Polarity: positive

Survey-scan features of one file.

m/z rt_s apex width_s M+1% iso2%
630.559 1032 4.9e1 4 - -
553.509 1032 4.5e1 7 - -
961.496 1032 4.1e1 4 - -
587.486 1032 2.8e1 4 - -
496.454 1032 2.8e1 4 - -
492.422 1032 2.4e1 9 - -
581.537 1033 4.5e1 16 - -
484.448 1033 2.4e1 4 - -
746.693 1033 2.3e1 4 - -
618.561 1034 8.1e1 5 - -
596.567 1034 7.8e1 17 - -
522.472 1034 5.0e1 8 - -
688.622 1034 4.9e1 8 - -
581.545 1034 4.2e1 6 - -
551.491 1034 3.9e1 5 - -
691.646 1034 3.0e1 6 - -
537.488 1034 2.9e1 4 - -
506.444 1034 2.5e1 6 - -
632.572 1034 7.3e1 2 - -
547.465 1034 2.9e1 8 - -
544.450 1034 2.1e1 4 - -
440.925 1034 1.5e1 4 - -
646.586 1035 6.7e1 4 - -
526.495 1035 4.3e1 7 - -
665.638 1035 2.9e1 8 - -
542.527 1035 2.4e1 6 - -
582.549 1035 7.6e1 8 - -
624.592 1035 7.2e1 9 - -
605.540 1035 4.5e1 10 - -
508.451 1035 3.9e1 7 - -
520.447 1035 3.9e1 17 - -
677.618 1035 3.4e1 4 - -
659.582 1035 2.9e1 5 - -
508.909 1035 1.6e1 4 - -
577.517 1036 4.2e1 6 - -
611.588 1036 3.4e1 9 - -
494.440 1036 2.8e1 3 - -
537.878 1036 2.0e1 7 - -
103.963 1036 1.7e1 5 - -
607.558 1036 5.5e1 4 - -
684.581 1036 3.8e1 9 - -
716.640 1036 3.1e1 5 - -
673.589 1036 3.0e1 6 - -
566.842 1036 2.7e1 7 - -
660.594 1037 7.0e1 17 - -
647.576 1037 4.1e1 8 - -
642.550 1037 3.8e1 5 - -
229.138 1037 3.0e1 4 - -
728.646 1037 2.6e1 6 - -
732.662 1037 2.5e1 5 - -
535.473 1037 2.2e1 4 - -
186.143 1037 2.0e1 8 - -
574.506 1037 4.8e1 6 - -
522.462 1037 4.7e1 9 - -
560.480 1037 4.5e1 14 - -
609.578 1037 4.3e1 6 - -
704.655 1037 3.5e1 5 60 -
631.547 1037 3.5e1 4 - -
498.480 1037 3.1e1 6 - -
531.351 1037 3.0e1 4 - -
598.555 1037 2.8e1 3 - -
619.394 1037 2.3e1 5 - -
616.530 1038 7.0e1 27 55 -
649.595 1038 4.3e1 5 - -
663.622 1038 3.6e1 2 - -
702.627 1038 3.6e1 4 61 -
422.321 1038 2.8e1 6 - -
217.100 1038 2.1e1 8 - -
526.394 1038 1.8e1 6 - -
509.458 1038 1.7e1 4 - -
144.986 1038 5.8e1 26 - -
602.527 1038 5.8e1 7 - -
399.303 1038 3.7e1 4 - -
469.892 1038 3.4e1 6 - -
671.579 1038 2.8e1 14 - -
215.124 1038 2.8e1 10 - -
585.464 1038 2.7e1 12 - -
610.580 1039 8.1e1 3 - -
676.622 1039 6.7e1 27 - -
562.495 1039 6.6e1 13 - -
690.633 1039 5.5e1 16 - -
581.555 1039 4.6e1 5 - -
686.606 1039 4.5e1 5 - -
583.566 1039 3.2e1 5 - -
694.660 1039 3.2e1 14 - -
401.922 1039 2.8e1 8 - -
712.615 1039 2.6e1 4 - -
507.416 1039 2.0e1 5 - -
663.465 1039 1.9e1 4 - -
644.565 1039 6.1e1 11 - -
548.478 1039 5.8e1 16 - -
579.523 1039 5.4e1 8 - -
625.598 1039 4.5e1 5 - -
591.522 1039 4.1e1 8 - -
537.478 1039 3.8e1 5 - -
670.570 1039 3.6e1 15 - -
561.476 1039 3.1e1 6 - -
550.504 1040 5.9e1 6 - -
339.332 1040 4.2e1 7 - -
656.569 1040 4.0e1 7 - -
654.571 1040 2.9e1 5 - -
518.434 1040 2.7e1 6 - -
480.421 1040 2.1e1 5 - -
565.514 1040 4.5e1 17 - -
551.499 1040 3.9e1 4 - -
469.901 1040 3.6e1 20 - -
146.987 1040 3.2e1 10 - -
546.457 1040 3.1e1 4 - -
521.454 1040 2.8e1 9 - -
726.634 1040 1.8e1 4 - -
511.477 1040 1.8e1 10 - -
473.197 1040 1.4e1 6 - -
413.252 1041 4.9e1 11 - -
619.548 1041 4.3e1 7 - -
229.138 1041 4.3e1 8 - -
570.553 1041 3.4e1 12 - -
511.466 1041 1.8e1 6 - -
543.421 1041 1.7e1 6 - -
674.606 1041 5.6e1 5 - -
588.499 1041 5.1e1 5 - -
577.490 1041 4.5e1 6 - -
621.586 1041 3.7e1 5 - -
625.610 1041 3.3e1 4 - -
304.962 1041 3.3e1 7 - -
645.577 1041 3.2e1 5 - -
541.521 1041 2.8e1 5 - -
471.307 1041 2.4e1 5 - -
646.586 1042 6.5e1 3 - -
602.515 1042 6.3e1 5 - -
642.560 1042 4.4e1 8 - -
455.294 1042 3.9e1 6 - -
587.486 1042 3.7e1 6 - -
556.539 1042 3.1e1 8 - -
498.469 1042 3.0e1 8 - -
572.476 1042 2.6e1 5 - -
103.966 1042 1.9e1 5 - -
513.495 1042 1.5e1 7 - -
632.565 1042 7.5e1 9 - -
588.508 1042 6.1e1 28 - -
630.553 1042 5.6e1 10 - -
510.457 1042 4.3e1 5 - -
442.289 1042 3.6e1 5 - -
700.633 1042 3.3e1 3 - -
486.235 1042 3.2e1 10 - -
545.433 1042 2.5e1 4 - -
594.554 1043 8.4e1 5 - -
610.581 1043 7.5e1 5 - -
568.541 1043 6.4e1 22 - -
623.594 1043 5.3e1 8 - -
524.479 1043 5.2e1 22 - -
526.493 1043 4.3e1 11 - -
496.444 1043 3.7e1 6 - -
575.484 1043 3.6e1 6 - -
639.606 1043 3.4e1 3 - -
532.445 1043 4.1e1 5 - -
603.520 1043 2.9e1 4 - -
498.874 1043 2.3e1 5 - -
683.582 1043 1.7e1 5 - -
607.564 1044 4.7e1 5 - -
419.300 1044 4.1e1 5 - -
663.622 1044 3.9e1 6 - -
519.431 1044 1.9e1 5 - -
623.389 1044 4.0e1 8 - -
686.599 1044 3.9e1 4 - -
619.558 1044 3.8e1 7 - -
631.562 1044 3.4e1 6 - -
659.578 1044 3.3e1 6 - -
714.646 1044 2.2e1 5 - -
497.458 1044 2.1e1 8 - -
359.223 1044 1.6e1 4 - -
604.537 1045 8.4e1 42 - -
584.573 1045 2.9e1 7 - -
510.469 1045 4.5e1 12 - -
600.515 1045 3.3e1 6 - -
905.443 1046 6.6e1 3 - -
540.519 1046 5.2e1 5 - -
933.435 1046 5.0e1 4 - -
1222.644 1046 3.6e1 9 - -
575.385 1046 2.5e1 3 - -
662.610 1046 7.3e1 5 - -
576.508 1046 7.1e1 25 - -
707.339 1046 6.5e1 4 - -
672.592 1046 5.9e1 22 - -
562.491 1046 5.8e1 11 - -
747.365 1046 5.0e1 4 - -
692.643 1046 4.8e1 3 - -
603.510 1046 4.5e1 4 - -
567.518 1046 4.0e1 4 - -
647.587 1046 3.9e1 10 - -
102.095 1046 2.0e1 15 - -
504.422 1046 1.7e1 4 - -
568.552 1047 6.9e1 11 - -
635.579 1047 4.8e1 3 - -
535.469 1047 2.9e1 5 - -
563.486 1047 3.4e1 4 - -
539.499 1047 3.2e1 3 - -
556.550 1047 3.1e1 4 - -
696.599 1047 2.0e1 4 - -
746.695 1047 1.8e1 6 - -
590.525 1048 8.1e1 17 - -
